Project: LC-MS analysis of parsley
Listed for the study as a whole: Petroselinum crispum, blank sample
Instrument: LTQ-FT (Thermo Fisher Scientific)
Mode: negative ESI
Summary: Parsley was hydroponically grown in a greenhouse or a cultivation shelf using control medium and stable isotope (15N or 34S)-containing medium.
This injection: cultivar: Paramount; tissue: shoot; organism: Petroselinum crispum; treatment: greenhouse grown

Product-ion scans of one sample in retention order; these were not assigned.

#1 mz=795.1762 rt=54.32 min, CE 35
618.197	42
651.378	103
693.407	46
750.386	116
751.194	999
777.295	57

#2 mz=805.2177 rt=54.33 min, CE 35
761.194	999

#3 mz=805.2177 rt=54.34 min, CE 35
589.395	41
607.189	42
761.142	55
762.261	999
788.196	121

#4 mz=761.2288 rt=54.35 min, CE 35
269.046	68
587.181	999
605.187	420

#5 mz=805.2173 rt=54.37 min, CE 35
587.167	152
588.238	51
629.571	52
761.235	373
762.237	999
787.440	68
788.394	59

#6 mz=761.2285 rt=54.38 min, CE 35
269.113	62
587.163	999
605.202	387

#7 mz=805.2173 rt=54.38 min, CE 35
759.364	136
763.128	999
774.554	73
789.075	217

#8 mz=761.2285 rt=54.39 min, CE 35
269.082	72
587.167	614
588.289	999
605.212	235
606.239	352

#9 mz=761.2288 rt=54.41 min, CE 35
269.111	62
587.202	999
605.148	370

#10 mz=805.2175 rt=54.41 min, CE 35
661.348	54
761.151	56
763.301	999
789.194	98

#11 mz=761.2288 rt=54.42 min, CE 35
269.087	110
587.216	978
588.211	999
605.193	373
606.244	455

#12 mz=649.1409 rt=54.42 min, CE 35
311.027	92
313.250	510
473.343	249
481.148	829
499.060	999
560.829	109
588.123	132
589.304	446
603.246	221
605.066	645
606.098	126
607.259	460
630.374	93
631.394	427

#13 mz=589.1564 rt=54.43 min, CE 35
253.102	512
269.096	321
270.036	271
271.123	82
295.115	69
488.276	53
529.030	999
545.116	224
546.172	238
547.102	758
571.320	79

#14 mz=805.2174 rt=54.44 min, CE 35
747.185	42
763.216	999
789.492	57

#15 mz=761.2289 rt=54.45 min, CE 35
269.133	79
587.244	649
588.247	999
605.165	234
606.262	376

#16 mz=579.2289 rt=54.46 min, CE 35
535.248	999

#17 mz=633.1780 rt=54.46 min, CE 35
545.178	999
563.138	59

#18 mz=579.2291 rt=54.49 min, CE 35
535.288	999

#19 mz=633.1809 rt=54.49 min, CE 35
545.173	999
563.159	50

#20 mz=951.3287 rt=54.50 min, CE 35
295.352	43
299.189	90
355.178	83
397.320	185
433.183	999
775.457	45
933.033	75

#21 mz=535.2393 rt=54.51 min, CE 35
175.032	246
317.207	610
413.240	208
417.382	185
431.325	999
449.214	176
474.331	103
475.293	874
489.271	121
490.679	77
491.298	103
493.425	528
499.255	72
517.326	582

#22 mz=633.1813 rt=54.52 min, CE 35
545.212	999
563.226	56

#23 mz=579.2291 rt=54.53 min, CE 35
535.281	999

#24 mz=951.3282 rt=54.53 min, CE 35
284.220	91
295.066	51
299.066	140
355.317	42
397.190	180
433.256	999
588.907	90
775.311	89

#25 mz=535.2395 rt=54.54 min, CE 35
175.035	100
191.168	45
317.312	539
413.369	109
431.308	999
449.255	127
473.304	59
475.342	539
491.372	71
493.307	404
498.782	40
517.333	299
519.237	56

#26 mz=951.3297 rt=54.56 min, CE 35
283.872	100
295.277	43
299.112	63
355.133	98
397.073	139
433.133	999
589.299	68
775.310	79
907.117	48

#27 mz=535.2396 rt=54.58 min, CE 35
156.983	86
174.986	180
317.221	582
403.183	106
413.308	215
417.222	108
431.325	999
449.342	135
473.320	102
474.518	132
475.258	901
492.394	89
493.446	503
517.250	956

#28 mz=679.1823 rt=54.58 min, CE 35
503.345	232
635.131	999

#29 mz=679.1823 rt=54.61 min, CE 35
503.349	188
635.092	999
661.389	49

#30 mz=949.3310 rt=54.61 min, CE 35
361.304	86
473.221	42
478.402	57
545.350	47
563.168	44
587.260	999
605.283	955
629.117	61
639.980	52
862.973	82
889.237	550
905.403	57
907.508	49
931.395	717

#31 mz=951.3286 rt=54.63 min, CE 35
284.246	238
295.158	90
298.989	309
300.135	162
355.044	145
356.284	65
397.196	311
398.234	162
427.976	85
433.208	999
434.264	888
479.401	63
776.198	107
908.274	83

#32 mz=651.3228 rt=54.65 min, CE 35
457.412	56
475.409	999
589.445	56
591.241	70
607.359	54
633.249	137

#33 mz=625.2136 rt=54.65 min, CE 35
181.142	41
225.050	75
285.121	71
399.145	999
417.075	194
580.537	89
581.332	510
607.260	142

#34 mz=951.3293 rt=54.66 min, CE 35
284.048	64
295.226	71
296.296	47
299.195	153
300.095	52
355.247	142
397.158	186
398.133	144
427.056	69
433.211	999
434.295	893
775.848	51
907.258	58
908.229	104

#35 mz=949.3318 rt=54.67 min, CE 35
586.652	153
587.281	999
605.279	861
679.349	225
773.400	132
823.397	145
862.463	141
885.404	168
889.243	392
889.901	212
905.484	360
913.294	128
931.128	468
931.824	152

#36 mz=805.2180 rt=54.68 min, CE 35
761.204	999

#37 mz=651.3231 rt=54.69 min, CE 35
457.356	60
475.392	999
589.433	45
591.311	70
607.225	48
633.351	130

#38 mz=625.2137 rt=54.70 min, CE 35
181.166	56
225.131	79
285.118	78
399.253	999
417.251	156
580.606	108
581.279	427
607.175	127

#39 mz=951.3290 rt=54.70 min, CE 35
295.198	53
298.971	139
300.168	54
355.127	92
397.167	129
398.300	69
433.225	999
434.253	779
908.319	67

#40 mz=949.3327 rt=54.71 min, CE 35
269.141	151
455.101	49
569.177	46
587.243	999
605.294	414
727.376	46
739.140	60
799.467	44
863.179	49
869.987	80
889.471	213
905.277	372
918.939	97
931.405	662

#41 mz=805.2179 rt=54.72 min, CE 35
761.212	999

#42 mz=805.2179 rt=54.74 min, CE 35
761.085	60
762.204	999

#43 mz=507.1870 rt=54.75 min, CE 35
155.088	200
163.090	958
194.999	64
199.135	960
223.129	61
241.190	501
253.105	187
255.042	66
279.267	232
283.056	594
343.174	999
460.957	98
462.217	102
463.514	81

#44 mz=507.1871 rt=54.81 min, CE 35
155.143	136
163.061	692
199.095	999
213.121	46
223.062	50
241.188	413
252.997	136
255.179	56
279.300	45
283.120	437
343.134	756
461.098	44

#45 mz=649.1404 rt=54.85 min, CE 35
312.992	588
355.243	133
473.503	171
587.049	159
588.236	131
589.193	259
604.355	247
605.333	999
606.374	112
607.116	127
616.185	116
626.701	101
630.250	204
631.313	226

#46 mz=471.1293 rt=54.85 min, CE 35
163.070	594
307.063	999
427.181	690

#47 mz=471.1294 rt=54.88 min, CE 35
163.040	524
307.069	999
427.216	531

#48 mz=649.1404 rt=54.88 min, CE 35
313.118	940
355.212	765
499.268	182
517.474	171
563.523	202
588.711	432
589.496	275
602.386	179
604.385	228
605.219	475
607.167	545
613.471	239
630.270	774
631.269	999

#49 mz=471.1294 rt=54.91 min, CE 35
163.027	632
307.070	999
427.219	588

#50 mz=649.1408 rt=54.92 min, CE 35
299.152	254
313.153	681
355.174	527
473.508	340
485.178	248
503.199	210
530.662	286
547.227	225
587.321	396
589.229	999
604.519	573
605.274	306
607.300	511
630.383	259

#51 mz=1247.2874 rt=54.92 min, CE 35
601.275	133
1002.344	110
1036.752	133
1049.031	167
1109.720	270
1161.692	175
1170.069	229
1198.505	154
1202.367	230
1203.246	999
1203.963	134
1224.624	167
1228.627	228
1229.307	179

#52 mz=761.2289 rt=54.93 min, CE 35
269.056	228
545.316	53
563.276	63
587.234	884
605.197	217
701.212	347
719.229	999

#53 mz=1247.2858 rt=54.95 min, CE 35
481.478	59
563.396	99
645.287	44
792.261	78
800.255	182
998.148	211
1161.353	252
1198.157	85
1201.711	81
1203.199	999
1203.848	51
1214.167	67
1215.337	137

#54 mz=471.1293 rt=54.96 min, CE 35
145.113	51
162.983	638
164.085	120
307.093	999
308.207	341
427.230	429
428.149	266

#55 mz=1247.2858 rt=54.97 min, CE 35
566.567	61
614.280	75
803.512	124
914.158	124
1041.874	55
1086.479	117
1185.486	164
1186.302	62
1204.284	999
1215.797	52
1225.927	77
1229.237	214
1230.470	68

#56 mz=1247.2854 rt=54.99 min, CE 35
623.387	90
625.061	125
638.347	57
961.271	56
1070.387	72
1105.123	62
1161.144	205
1203.426	999
1210.619	88
1228.623	58

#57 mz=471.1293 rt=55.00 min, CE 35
163.013	621
164.044	116
307.119	999
308.140	333
427.218	374
428.204	265

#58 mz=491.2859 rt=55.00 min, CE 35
287.252	48
431.364	889
449.358	999

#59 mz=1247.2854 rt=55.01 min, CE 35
585.487	146
689.014	41
940.326	72
992.631	58
1203.725	147
1204.398	999
1216.142	87
1229.273	52
1230.388	196

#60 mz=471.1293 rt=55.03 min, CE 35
144.947	66
163.045	646
164.088	376
307.109	752
308.165	999
427.253	191
428.260	704

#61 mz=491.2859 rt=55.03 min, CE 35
287.303	44
431.342	866
449.343	999

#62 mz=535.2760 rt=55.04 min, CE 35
475.312	106
491.338	999
493.381	124
517.670	43

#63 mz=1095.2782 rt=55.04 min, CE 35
533.535	543
623.222	417
760.281	266
768.586	187
801.482	188
871.457	217
899.423	175
919.158	754
1009.312	583
1050.573	310
1051.445	924
1056.268	280
1063.415	187
1077.183	999

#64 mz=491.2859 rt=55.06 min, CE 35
287.246	46
431.321	904
449.351	999

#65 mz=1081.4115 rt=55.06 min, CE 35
493.165	125
545.258	166
565.354	105
587.261	511
605.060	339
635.401	154
645.517	160
903.282	202
905.502	999
919.562	166
1021.430	417
1036.760	174
1037.800	131
1063.355	330

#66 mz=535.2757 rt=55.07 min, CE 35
475.409	237
491.354	999
493.380	145
517.237	40

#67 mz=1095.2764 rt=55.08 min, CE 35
484.679	72
530.063	161
552.432	179
560.543	106
563.075	97
594.507	104
623.690	87
789.647	179
919.462	999
932.545	464
971.448	423
1005.656	356
1051.422	638
1077.216	151

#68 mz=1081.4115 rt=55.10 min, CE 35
376.911	172
545.110	231
587.167	730
605.046	281
727.196	122
905.461	999
938.395	107
963.659	269
1021.624	148
1033.292	352
1037.533	201
1039.460	314
1050.459	285
1063.327	135

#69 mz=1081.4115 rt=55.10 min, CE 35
455.283	250
543.524	190
556.479	237
562.998	257
577.056	182
587.414	648
708.290	141
712.305	250
905.453	504
906.545	187
948.527	239
1038.304	999
1040.226	317
1063.826	137

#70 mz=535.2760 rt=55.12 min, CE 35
372.800	68
402.151	48
475.292	709
491.407	999
493.299	391
515.250	43
517.367	107

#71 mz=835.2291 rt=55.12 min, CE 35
791.268	999

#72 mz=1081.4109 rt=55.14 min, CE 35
535.849	199
545.187	296
605.092	166
618.529	122
905.413	988
932.427	126
935.521	618
981.347	200
994.172	156
1019.715	221
1037.328	999
1039.482	204
1061.423	143
1063.470	259

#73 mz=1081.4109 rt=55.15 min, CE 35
546.172	127
564.235	147
605.246	236
608.487	103
905.469	230
906.356	156
953.469	84
996.559	107
1003.240	99
1010.359	73
1014.400	203
1021.883	152
1037.421	137
1038.510	999

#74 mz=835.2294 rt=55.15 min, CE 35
791.207	999

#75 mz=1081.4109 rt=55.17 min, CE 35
563.324	222
575.368	186
606.492	134
741.321	137
757.276	298
775.409	563
817.051	154
906.620	142
919.277	133
990.559	168
997.038	526
1023.460	236
1039.031	999
1065.337	218

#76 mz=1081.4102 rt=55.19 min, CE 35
506.244	128
545.451	162
563.331	657
605.159	420
631.851	235
673.151	138
838.104	304
904.493	287
905.679	481
997.892	119
1021.300	140
1037.298	870
1038.242	999
1039.467	307

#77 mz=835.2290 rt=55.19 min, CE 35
791.173	999

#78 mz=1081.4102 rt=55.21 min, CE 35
507.373	239
564.018	338
593.214	580
757.207	839
759.358	249
775.173	947
840.845	276
873.481	326
919.400	499
997.087	372
1021.535	270
1023.193	272
1039.362	999
1065.226	385

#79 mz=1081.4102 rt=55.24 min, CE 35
537.427	200
563.184	348
565.392	189
735.166	197
757.375	999
760.977	299
775.400	809
788.953	183
817.190	346
824.914	183
885.508	151
1039.301	158
1040.680	234
1064.974	454

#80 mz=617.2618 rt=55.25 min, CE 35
537.335	70
555.349	130
573.433	67
581.267	194
584.218	92
599.272	999

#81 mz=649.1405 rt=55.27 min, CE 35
473.312	76
587.543	89
602.826	53
605.111	999
606.198	51
630.436	66
631.356	101

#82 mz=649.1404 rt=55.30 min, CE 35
313.129	57
473.352	52
588.178	91
589.197	60
605.129	999
606.394	43
630.128	81
631.222	68

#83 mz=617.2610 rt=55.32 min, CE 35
537.369	71
555.266	126
573.256	71
581.383	182
584.227	95
599.347	999

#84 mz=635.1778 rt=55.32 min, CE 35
211.189	56
239.188	59
265.047	158
284.041	86
299.092	442
309.181	45
325.151	215
327.072	999
367.117	43
471.191	46
575.203	70
591.186	87
593.248	151
617.288	48

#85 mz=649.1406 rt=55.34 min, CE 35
313.200	48
473.414	68
589.290	44
605.125	999
630.299	52
631.187	81

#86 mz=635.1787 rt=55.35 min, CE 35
211.004	67
239.176	45
265.109	146
284.137	159
299.114	753
309.100	51
325.203	184
327.187	999
367.158	56
471.222	40
575.201	146
591.201	56
593.216	172

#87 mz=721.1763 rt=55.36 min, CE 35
677.010	999

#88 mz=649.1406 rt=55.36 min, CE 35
313.192	82
314.214	152
355.706	103
421.454	83
473.361	696
474.453	125
587.635	173
590.356	133
597.249	77
603.510	102
605.452	426
606.375	999
631.370	315
632.323	337

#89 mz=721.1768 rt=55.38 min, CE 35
546.221	41
677.114	999

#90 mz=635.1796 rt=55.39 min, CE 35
211.180	75
239.182	48
265.178	156
284.183	116
299.181	468
309.168	75
325.087	184
327.160	999
367.245	49
471.261	57
575.288	84
591.299	74
593.282	122

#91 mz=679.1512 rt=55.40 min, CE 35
327.182	56
328.155	46
503.467	300
617.395	58
635.079	999
661.290	133
